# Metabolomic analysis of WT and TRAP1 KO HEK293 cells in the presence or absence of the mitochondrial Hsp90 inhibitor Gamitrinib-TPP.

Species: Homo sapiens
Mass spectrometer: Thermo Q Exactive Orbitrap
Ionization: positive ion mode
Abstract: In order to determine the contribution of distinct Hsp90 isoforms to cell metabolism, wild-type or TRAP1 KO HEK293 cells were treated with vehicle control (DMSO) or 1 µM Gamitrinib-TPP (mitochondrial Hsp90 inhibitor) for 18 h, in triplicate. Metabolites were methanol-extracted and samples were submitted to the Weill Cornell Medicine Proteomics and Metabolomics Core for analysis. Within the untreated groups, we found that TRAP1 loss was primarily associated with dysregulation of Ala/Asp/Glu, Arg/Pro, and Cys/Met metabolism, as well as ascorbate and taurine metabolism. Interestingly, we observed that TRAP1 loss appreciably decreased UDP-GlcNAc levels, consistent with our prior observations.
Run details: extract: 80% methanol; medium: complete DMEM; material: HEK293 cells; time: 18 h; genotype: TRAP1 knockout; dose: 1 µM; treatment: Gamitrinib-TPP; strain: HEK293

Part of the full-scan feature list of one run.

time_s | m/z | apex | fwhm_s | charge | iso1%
575 | 133.982 | 1.8e4 | 64 | - | -
577 | 148.114 | 6.2e4 | 25 | 1 | 20
577 | 189.970 | 3.3e4 | 39 | - | -
577 | 304.899 | 3.1e4 | 39 | - | -
577 | 404.913 | 2.2e4 | 29 | - | -
577 | 274.910 | 1.5e4 | 29 | - | -
578 | 338.884 | 3.7e4 | 32 | - | -
578 | 444.894 | 2.3e4 | 21 | - | -
578 | 380.868 | 2.2e4 | 44 | - | -
578 | 123.941 | 1.7e4 | 53 | - | -
578 | 105.104 | 1.6e4 | 18 | - | -
579 | 322.910 | 1.7e5 | 37 | - | -
579 | 321.914 | 4.4e4 | 38 | - | -
579 | 296.918 | 2.6e4 | 36 | - | -
579 | 147.118 | 1.8e4 | 18 | - | -
581 | 278.903 | 3.5e4 | 37 | - | -
581 | 229.962 | 1.6e4 | 38 | - | -
582 | 205.068 | 2.4e5 | 24 | - | -
582 | 204.123 | 7.1e4 | 5 | - | -
582 | 150.058 | 6.6e4 | 5 | - | -
582 | 218.139 | 5.3e4 | 5 | - | -
582 | 220.118 | 2.6e4 | 22 | - | -
583 | 284.134 | 4.0e4 | 21 | - | -
583 | 400.887 | 2.1e4 | 38 | - | -
583 | 213.931 | 1.6e4 | 38 | - | -
585 | 172.097 | 1.9e4 | 49 | - | -
585 | 204.994 | 1.8e4 | 41 | - | -
585 | 225.022 | 1.5e4 | 19 | - | -
586 | 202.068 | 9.2e4 | 22 | - | -
586 | 177.087 | 3.2e4 | 13 | - | -
586 | 218.113 | 3.1e4 | 20 | - | -
586 | 407.110 | 1.9e4 | 14 | - | -
586 | 306.116 | 1.8e4 | 16 | - | -
586 | 100.051 | 1.8e4 | 51 | - | -
586 | 206.102 | 1.6e4 | 9 | - | -
587 | 385.129 | 1.4e5 | 13 | 1 | 15
587 | 233.107 | 3.3e4 | 14 | - | -
587 | 371.113 | 2.6e4 | 12 | - | -
587 | 183.043 | 2.1e4 | 13 | - | -
587 | 243.095 | 2.0e4 | 21 | - | -
589 | 457.111 | 1.8e4 | 20 | - | -
589 | 193.002 | 1.7e4 | 47 | - | -
589 | 234.108 | 1.5e4 | 10 | - | -
590 | 261.121 | 3.3e4 | 15 | - | -
590 | 174.087 | 3.1e4 | 13 | - | -
590 | 169.058 | 1.7e4 | 16 | - | -
590 | 227.061 | 1.7e4 | 38 | - | -
591 | 210.017 | 9.6e4 | 15 | - | -
591 | 285.043 | 9.1e4 | 23 | - | -
591 | 190.107 | 5.2e4 | 19 | - | -
591 | 175.119 | 3.9e4 | 30 | - | -
591 | 161.092 | 2.8e4 | 23 | - | -
591 | 202.943 | 2.2e4 | 47 | - | -
591 | 186.912 | 1.9e4 | 46 | - | -
591 | 230.113 | 1.7e4 | 9 | - | -
591 | 323.001 | 1.6e4 | 22 | - | -
591 | 157.080 | 1.4e4 | 13 | - | -
591 | 250.010 | 1.4e4 | 8 | - | -
592 | 229.118 | 1.4e5 | 18 | 1 | 12
592 | 148.097 | 8.1e4 | 35 | - | -
592 | 290.160 | 7.8e4 | 13 | 1 | 18
592 | 204.009 | 6.8e4 | 13 | - | -
592 | 149.027 | 4.4e4 | 13 | - | -
592 | 266.172 | 3.2e4 | 19 | - | -
592 | 405.199 | 2.8e4 | 25 | - | -
592 | 261.144 | 2.4e4 | 18 | - | -
592 | 216.066 | 2.0e4 | 12 | - | -
592 | 113.034 | 1.9e4 | 13 | - | -
592 | 250.178 | 1.9e4 | 26 | - | -
592 | 216.161 | 1.6e4 | 39 | - | -
592 | 189.123 | 1.5e4 | 17 | - | -
592 | 120.081 | 1.5e4 | 39 | - | -
594 | 279.039 | 1.0e5 | 25 | 1 | 20
594 | 193.095 | 7.1e4 | 14 | - | -
594 | 301.021 | 5.6e4 | 23 | - | -
594 | 263.073 | 4.2e4 | 17 | - | -
594 | 162.076 | 3.2e4 | 30 | - | -
594 | 250.949 | 3.0e4 | 46 | - | -
594 | 401.214 | 2.3e4 | 14 | - | -
594 | 339.060 | 2.1e4 | 28 | - | -
594 | 209.069 | 1.9e4 | 14 | - | -
594 | 244.191 | 1.4e4 | 47 | - | -
595 | 247.140 | 1.0e5 | 14 | - | -
595 | 147.022 | 3.6e4 | 11 | - | -
595 | 162.951 | 1.9e4 | 39 | - | -
595 | 323.040 | 1.6e4 | 13 | - | -
596 | 82.945 | 4.0e4 | 23 | - | -
596 | 290.076 | 2.4e4 | 14 | - | -
596 | 251.031 | 2.2e4 | 22 | - | -
596 | 506.988 | 1.5e4 | 11 | - | -
598 | 224.059 | 6.1e4 | 13 | - | -
598 | 393.297 | 6.1e4 | 28 | - | -
598 | 96.922 | 2.2e4 | 49 | - | -
598 | 154.086 | 2.1e4 | 44 | - | -
598 | 327.008 | 2.0e4 | 67 | - | -
598 | 177.069 | 2.0e4 | 6 | - | -
598 | 204.098 | 1.8e4 | 10 | - | -
598 | 103.131 | 1.8e4 | 73 | - | -
598 | 239.089 | 1.8e4 | 8 | - | -
598 | 364.985 | 1.7e4 | 10 | - | -
599 | 307.026 | 1.2e5 | 15 | - | -
599 | 233.063 | 9.2e4 | 12 | - | -
599 | 80.948 | 8.5e4 | 39 | - | -
599 | 252.144 | 5.5e4 | 25 | - | -
599 | 198.089 | 4.7e4 | 15 | - | -
599 | 459.102 | 4.2e4 | 18 | - | -
599 | 384.083 | 4.1e4 | 9 | - | -
599 | 520.984 | 3.8e4 | 14 | - | -
599 | 183.975 | 2.9e4 | 38 | - | -
599 | 350.101 | 2.8e4 | 6 | - | -
599 | 365.105 | 2.6e4 | 18 | - | -
599 | 392.287 | 2.5e4 | 125 | - | -
599 | 248.170 | 2.4e4 | 11 | - | -
599 | 125.082 | 2.3e4 | 21 | - | -
599 | 362.101 | 2.3e4 | 9 | - | -
599 | 405.989 | 2.1e4 | 11 | - | -
600 | 263.061 | 2.5e5 | 26 | 1 | 17
600 | 383.115 | 1.6e5 | 20 | 1 | 16
600 | 335.094 | 1.4e5 | 12 | - | -
600 | 406.985 | 7.4e4 | 15 | - | -
600 | 142.948 | 6.7e4 | 49 | - | -
600 | 275.135 | 5.3e4 | 6 | - | -
600 | 79.990 | 5.1e4 | 10 | - | -
600 | 114.055 | 4.3e4 | 12 | - | -
600 | 138.055 | 3.6e4 | 80 | - | -
600 | 225.034 | 3.6e4 | 20 | - | -
600 | 323.011 | 3.2e4 | 7 | - | -
600 | 361.041 | 3.1e4 | 25 | - | -
600 | 304.087 | 3.1e4 | 23 | - | -
600 | 306.030 | 2.7e4 | 13 | - | -
600 | 328.012 | 2.6e4 | 18 | - | -
600 | 423.999 | 2.5e4 | 4 | - | -
600 | 390.105 | 2.3e4 | 10 | - | -
601 | 164.930 | 6.4e4 | 31 | - | -
601 | 424.996 | 5.8e4 | 19 | - | -
601 | 413.083 | 4.7e4 | 10 | - | -
601 | 192.087 | 3.4e4 | 10 | - | -
601 | 452.880 | 1.6e4 | 19 | - | -
602 | 133.068 | 1.5e5 | 19 | - | -
602 | 176.030 | 8.4e4 | 10 | - | -
602 | 282.004 | 6.9e4 | 6 | - | -
602 | 124.039 | 4.7e4 | 11 | - | -
602 | 509.072 | 4.4e4 | 11 | - | -
602 | 186.185 | 3.7e4 | 8 | - | -
602 | 233.999 | 2.9e4 | 7 | - | -
604 | 320.065 | 1.4e5 | 26 | - | -
604 | 258.043 | 6.1e4 | 7 | - | -
604 | 131.163 | 3.5e4 | 10 | - | -
604 | 277.075 | 2.5e4 | 5 | - | -
604 | 308.091 | 2.2e4 | 24 | - | -
605 | 329.091 | 1.6e5 | 11 | - | -
605 | 72.055 | 1.6e5 | 7 | - | -
605 | 216.033 | 1.2e5 | 13 | - | -
605 | 210.054 | 1.1e5 | 13 | - | -
605 | 255.093 | 6.8e4 | 5 | - | -
605 | 410.108 | 4.7e4 | 11 | - | -
606 | 192.014 | 1.4e5 | 14 | - | -
606 | 140.068 | 8.5e4 | 13 | - | -
606 | 122.071 | 6.3e4 | 6 | - | -
606 | 237.196 | 5.4e4 | 11 | - | -
606 | 247.129 | 4.7e4 | 7 | - | -
606 | 271.071 | 2.6e4 | 6 | - | -
606 | 433.143 | 2.5e4 | 12 | - | -
607 | 334.121 | 1.9e5 | 13 | - | -
607 | 344.133 | 1.8e5 | 13 | - | -
607 | 438.179 | 1.4e5 | 12 | - | -
607 | 366.116 | 8.4e4 | 24 | - | -
607 | 343.087 | 6.5e4 | 10 | - | -
607 | 260.171 | 2.6e4 | 13 | - | -
607 | 365.068 | 2.6e4 | 7 | - | -
607 | 495.075 | 2.4e4 | 10 | - | -
608 | 104.992 | 1.7e5 | 22 | - | -
608 | 221.019 | 6.8e4 | 11 | - | -
608 | 286.125 | 4.7e4 | 10 | - | -
608 | 115.050 | 3.2e4 | 27 | - | -
610 | 135.084 | 1.1e5 | 19 | - | -
610 | 365.146 | 9.2e4 | 12 | - | -
610 | 496.216 | 8.8e4 | 11 | - | -
610 | 140.002 | 8.0e4 | 15 | - | -
610 | 212.017 | 6.0e4 | 7 | - | -
610 | 675.222 | 3.1e4 | 7 | - | -
611 | 389.179 | 2.4e5 | 12 | - | -
611 | 190.130 | 2.3e5 | 12 | - | -
611 | 195.085 | 2.1e5 | 16 | - | -
611 | 547.267 | 1.5e5 | 10 | - | -
611 | 542.230 | 1.4e5 | 8 | - | -
611 | 317.080 | 1.1e5 | 12 | - | -
611 | 544.153 | 3.8e4 | 11 | - | -
611 | 171.029 | 3.3e4 | 8 | - | -
611 | 274.017 | 3.0e4 | 14 | - | -
612 | 522.171 | 1.4e5 | 12 | - | -
612 | 198.097 | 6.9e4 | 10 | - | -
612 | 188.176 | 6.7e4 | 14 | - | -
612 | 474.156 | 2.3e4 | 10 | - | -
613 | 343.164 | 2.0e5 | 19 | - | -
614 | 72.055 | 2.4e5 | 11 | - | -
614 | 281.095 | 2.1e5 | 14 | - | -
614 | 120.061 | 1.2e5 | 5 | - | -
614 | 426.168 | 1.2e5 | 10 | - | -
614 | 156.063 | 9.0e4 | 22 | - | -
